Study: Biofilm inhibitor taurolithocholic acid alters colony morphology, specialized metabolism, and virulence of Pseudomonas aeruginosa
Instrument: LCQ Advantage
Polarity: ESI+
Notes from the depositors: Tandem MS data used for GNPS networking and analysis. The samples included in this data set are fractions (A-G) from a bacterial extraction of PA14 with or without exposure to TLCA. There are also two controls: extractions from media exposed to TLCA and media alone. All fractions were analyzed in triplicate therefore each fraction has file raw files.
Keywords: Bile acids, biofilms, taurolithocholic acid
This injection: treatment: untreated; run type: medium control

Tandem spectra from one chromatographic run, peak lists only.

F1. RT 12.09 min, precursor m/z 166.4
LARGE (over 40%)	119.8 148.7 166.8
MEDIUM (10 to 40%)	120.8 138.8 148.1

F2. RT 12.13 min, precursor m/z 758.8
LARGE (over 40%)	298.5 428.8 502.7
MEDIUM (10 to 40%)	299.4 358.6 503.6 740.5
SMALL (up to 10%)	280.9 357.9 414.9

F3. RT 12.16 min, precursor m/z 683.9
LARGE (over 40%)	428.7
MEDIUM (10 to 40%)	354.7 358.4 683.7
SMALL (up to 10%)	284.6 460.5

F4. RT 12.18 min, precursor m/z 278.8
LARGE (over 40%)	166.6 204.6
MEDIUM (10 to 40%)	148.8 201.1 203.3 278.9
SMALL (up to 10%)	98.5 146.8 260.9 261.9

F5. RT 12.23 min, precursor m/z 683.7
LARGE (over 40%)	428.8
MEDIUM (10 to 40%)	354.8 358.4 683.8
SMALL (up to 10%)	284.4 357.0 357.8 428.0 444.7 460.4

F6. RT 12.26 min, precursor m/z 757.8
LARGE (over 40%)	298.4 428.7 502.7
MEDIUM (10 to 40%)	266.8 358.3
SMALL (up to 10%)	280.9 282.7 354.8 369.1 757.9

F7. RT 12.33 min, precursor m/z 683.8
LARGE (over 40%)	428.8
MEDIUM (10 to 40%)	354.7 358.4 683.8
SMALL (up to 10%)	342.4 386.3 428.0 444.7 460.5 666.4

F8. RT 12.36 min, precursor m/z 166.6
LARGE (over 40%)	148.6 166.8
MEDIUM (10 to 40%)	152.5 165.1
SMALL (up to 10%)	96.6 119.8 120.8 138.5 149.7 151.7

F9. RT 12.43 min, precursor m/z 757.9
LARGE (over 40%)	298.4 502.6
MEDIUM (10 to 40%)	266.7 354.7 358.4 428.8
SMALL (up to 10%)	280.8 282.4 312.6 414.9

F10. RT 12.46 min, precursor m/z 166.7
LARGE (over 40%)	148.5 166.8
SMALL (up to 10%)	104.5 108.6 110.4 130.8 138.9 149.2 150.4 152.5

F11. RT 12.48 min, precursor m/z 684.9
LARGE (over 40%)	428.8
MEDIUM (10 to 40%)	429.7
SMALL (up to 10%)	354.7 355.9 358.1 358.8 359.5 444.6 683.1 684.8

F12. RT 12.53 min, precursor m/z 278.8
LARGE (over 40%)	166.6 204.6
MEDIUM (10 to 40%)	122.6 242.6 260.5 263.9 278.8
SMALL (up to 10%)	108.7 148.8 205.8

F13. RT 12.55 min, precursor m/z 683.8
LARGE (over 40%)	428.7
MEDIUM (10 to 40%)	358.4 683.7
SMALL (up to 10%)	284.7 298.4 354.7 357.2 372.2 444.7 666.5

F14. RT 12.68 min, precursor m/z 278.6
LARGE (over 40%)	166.6 204.6 278.8
MEDIUM (10 to 40%)	148.9 217.7 242.7 249.6 259.4 260.6 263.5

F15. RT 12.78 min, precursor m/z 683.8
LARGE (over 40%)	428.7
MEDIUM (10 to 40%)	358.3 683.8
SMALL (up to 10%)	238.1 284.6 298.5 340.8 354.7 444.6

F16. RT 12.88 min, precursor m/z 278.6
LARGE (over 40%)	148.8 204.3 260.7 278.9
MEDIUM (10 to 40%)	137.9 166.8 202.8 219.0 245.2 249.8

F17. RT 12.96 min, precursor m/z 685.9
LARGE (over 40%)	428.8 429.8 430.8
MEDIUM (10 to 40%)	354.8 358.5 359.7 360.6 685.8
SMALL (up to 10%)	355.6 356.7

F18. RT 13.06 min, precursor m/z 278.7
LARGE (over 40%)	166.5 204.5 279.0
MEDIUM (10 to 40%)	148.8 243.1 260.5
SMALL (up to 10%)	222.7 233.8 246.6 252.6

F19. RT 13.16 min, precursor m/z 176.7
LARGE (over 40%)	88.6
MEDIUM (10 to 40%)	60.6 158.5 176.9
SMALL (up to 10%)	86.7 100.6 148.8 159.5

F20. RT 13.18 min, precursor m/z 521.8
LARGE (over 40%)	395.5 409.7
MEDIUM (10 to 40%)	409.1
SMALL (up to 10%)	283.3 297.6 333.6 351.5 394.7 503.9 521.8

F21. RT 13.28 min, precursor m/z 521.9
LARGE (over 40%)	409.6
MEDIUM (10 to 40%)	395.5 521.6
SMALL (up to 10%)	221.8 287.9 297.5 333.3 351.4 377.3 389.3

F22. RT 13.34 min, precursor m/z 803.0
LARGE (over 40%)	413.1 650.6 801.4
MEDIUM (10 to 40%)	550.6 553.8 690.9 729.6 740.2 758.3
SMALL (up to 10%)	713.7

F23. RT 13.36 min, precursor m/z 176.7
LARGE (over 40%)	88.6
MEDIUM (10 to 40%)	158.8 176.8
SMALL (up to 10%)	60.5 159.7

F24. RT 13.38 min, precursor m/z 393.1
LARGE (over 40%)	148.8 149.9 166.7 261.4 278.8 279.7 280.7
MEDIUM (10 to 40%)	150.8 260.5 262.5

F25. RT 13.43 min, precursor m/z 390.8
LARGE (over 40%)	148.8 278.6
MEDIUM (10 to 40%)	166.7 260.4
SMALL (up to 10%)	112.4 166.0 259.3 277.9

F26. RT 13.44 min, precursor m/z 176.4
LARGE (over 40%)	88.5 158.6 176.7
MEDIUM (10 to 40%)	106.8 148.8
SMALL (up to 10%)	60.6 133.7 134.8 157.3 160.7

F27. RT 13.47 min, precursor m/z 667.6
LARGE (over 40%)	511.2 540.8 547.7 564.8 622.7 641.3
MEDIUM (10 to 40%)	555.6 568.7 620.5
SMALL (up to 10%)	667.5

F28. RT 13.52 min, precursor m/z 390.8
LARGE (over 40%)	148.8 166.7 278.7
MEDIUM (10 to 40%)	260.4
SMALL (up to 10%)	112.5 148.2 166.0 258.9 278.0

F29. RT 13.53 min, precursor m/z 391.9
LARGE (over 40%)	148.9 260.4 278.6
MEDIUM (10 to 40%)	166.6 259.7
SMALL (up to 10%)	112.5 150.0 258.3 277.9 279.6

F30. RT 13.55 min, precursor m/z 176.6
LARGE (over 40%)	88.6
MEDIUM (10 to 40%)	149.0 158.6 176.8
SMALL (up to 10%)	60.6 87.8 130.6 134.3 157.9 159.6

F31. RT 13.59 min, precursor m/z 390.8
LARGE (over 40%)	148.8 166.7 278.6
MEDIUM (10 to 40%)	260.3
SMALL (up to 10%)	112.5 162.8 166.0 259.1 277.9

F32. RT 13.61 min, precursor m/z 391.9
LARGE (over 40%)	148.9 260.3 278.6
MEDIUM (10 to 40%)	166.6
SMALL (up to 10%)	111.9 112.7 259.3 279.6 390.2

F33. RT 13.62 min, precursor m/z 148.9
LARGE (over 40%)	148.8
MEDIUM (10 to 40%)	130.6
SMALL (up to 10%)	58.3 85.6 100.7 102.7 106.0 116.1 116.7 134.8

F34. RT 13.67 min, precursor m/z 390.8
LARGE (over 40%)	148.9 166.6 278.6
MEDIUM (10 to 40%)	260.4
SMALL (up to 10%)	112.5 165.9 259.7 277.7

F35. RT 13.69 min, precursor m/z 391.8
LARGE (over 40%)	148.9 260.4 278.7
MEDIUM (10 to 40%)	166.6 259.5
SMALL (up to 10%)	112.5 278.0

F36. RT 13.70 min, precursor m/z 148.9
LARGE (over 40%)	148.8
MEDIUM (10 to 40%)	120.6
SMALL (up to 10%)	60.6 70.6 88.3 116.7 130.7 131.6 134.4 144.4

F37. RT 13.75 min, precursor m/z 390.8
LARGE (over 40%)	148.9 166.6 278.6
MEDIUM (10 to 40%)	260.4
SMALL (up to 10%)	112.5 258.9 259.7

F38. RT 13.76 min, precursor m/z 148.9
LARGE (over 40%)	148.8
SMALL (up to 10%)	72.6 85.3 93.0 104.4 105.9 119.1 130.3 132.2 147.0

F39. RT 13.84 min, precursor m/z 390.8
LARGE (over 40%)	148.8 166.6 278.6
MEDIUM (10 to 40%)	260.4
SMALL (up to 10%)	112.4 259.6

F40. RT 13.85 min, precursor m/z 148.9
LARGE (over 40%)	148.8
MEDIUM (10 to 40%)	130.7
SMALL (up to 10%)	60.7 72.7 85.7 107.0 116.6 120.6 121.9 143.1

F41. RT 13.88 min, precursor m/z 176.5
LARGE (over 40%)	88.6
MEDIUM (10 to 40%)	158.7 176.7
SMALL (up to 10%)	60.5 87.3 148.7 157.8 159.7 162.5

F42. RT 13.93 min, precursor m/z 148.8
LARGE (over 40%)	148.8
MEDIUM (10 to 40%)	116.6
SMALL (up to 10%)	60.7 72.6 85.6 118.9 130.7 134.5 146.9

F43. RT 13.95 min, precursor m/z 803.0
LARGE (over 40%)	413.0 683.5
MEDIUM (10 to 40%)	504.0 590.2 630.1 645.6 672.9 689.6 755.4 771.3

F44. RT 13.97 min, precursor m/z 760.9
LARGE (over 40%)	298.5 299.5 300.5 428.7 430.7 502.8 504.7
MEDIUM (10 to 40%)	282.7 503.8 742.7

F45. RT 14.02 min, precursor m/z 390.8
LARGE (over 40%)	148.9 278.6
MEDIUM (10 to 40%)	166.7 260.4
SMALL (up to 10%)	112.5 278.0

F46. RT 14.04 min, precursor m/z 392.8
LARGE (over 40%)	148.9 260.5 261.4 278.6 279.6
MEDIUM (10 to 40%)	150.0 166.6 167.6
SMALL (up to 10%)	112.7 259.6

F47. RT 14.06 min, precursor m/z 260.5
LARGE (over 40%)	242.5 260.8
MEDIUM (10 to 40%)	182.7 190.4 214.4 224.6
SMALL (up to 10%)	184.7 188.7 225.7 236.4

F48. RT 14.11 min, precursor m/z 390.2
LARGE (over 40%)	286.9 349.9 371.9 390.0
MEDIUM (10 to 40%)	148.7 166.7 242.3 277.0 301.9

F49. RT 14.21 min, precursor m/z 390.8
LARGE (over 40%)	148.9 166.6 278.6
MEDIUM (10 to 40%)	260.3
SMALL (up to 10%)	112.5 162.8 259.2 277.7

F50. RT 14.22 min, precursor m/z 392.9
LARGE (over 40%)	148.8 149.8 261.5 279.7
MEDIUM (10 to 40%)	166.6 167.8 259.9 260.7 278.7 280.6

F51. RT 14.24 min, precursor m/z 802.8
LARGE (over 40%)	434.9 558.9 559.9 660.3 682.9 763.8 784.0
MEDIUM (10 to 40%)	533.1 629.8 802.8

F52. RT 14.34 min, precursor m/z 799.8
LARGE (over 40%)	602.2 659.6 701.9 728.4 781.3
MEDIUM (10 to 40%)	382.1 578.2 711.7 742.2 750.6

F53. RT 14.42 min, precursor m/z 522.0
LARGE (over 40%)	395.6 409.6
MEDIUM (10 to 40%)	521.8
SMALL (up to 10%)	283.1 297.6 333.5 348.7 381.6 433.8 446.8

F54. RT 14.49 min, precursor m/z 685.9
LARGE (over 40%)	428.8 429.8 430.8
MEDIUM (10 to 40%)	354.8 355.8 356.8 358.5 359.7 360.5 685.8

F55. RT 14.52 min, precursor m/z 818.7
LARGE (over 40%)	400.7 706.2 733.9
MEDIUM (10 to 40%)	660.4 729.6 774.4 800.6

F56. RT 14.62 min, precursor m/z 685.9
LARGE (over 40%)	428.7 429.8 430.8
MEDIUM (10 to 40%)	358.6 359.6 360.4 685.9
SMALL (up to 10%)	354.8 356.8 667.5

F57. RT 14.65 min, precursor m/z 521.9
LARGE (over 40%)	395.5 409.6
MEDIUM (10 to 40%)	521.8
SMALL (up to 10%)	297.6 333.4 348.2 350.7 351.4 365.5 450.2

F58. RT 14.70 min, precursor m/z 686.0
LARGE (over 40%)	428.8 429.8 430.7 685.9
MEDIUM (10 to 40%)	358.4 359.4 360.4
SMALL (up to 10%)	354.8 356.9 447.5

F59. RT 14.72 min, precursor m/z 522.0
LARGE (over 40%)	395.5 409.6
MEDIUM (10 to 40%)	521.8
SMALL (up to 10%)	297.5 333.7 350.9 365.6 409.0 410.4 479.1

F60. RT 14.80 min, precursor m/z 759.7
LARGE (over 40%)	298.5 299.5 502.7 503.7
MEDIUM (10 to 40%)	281.0 300.5 358.6 428.7 429.7 741.6
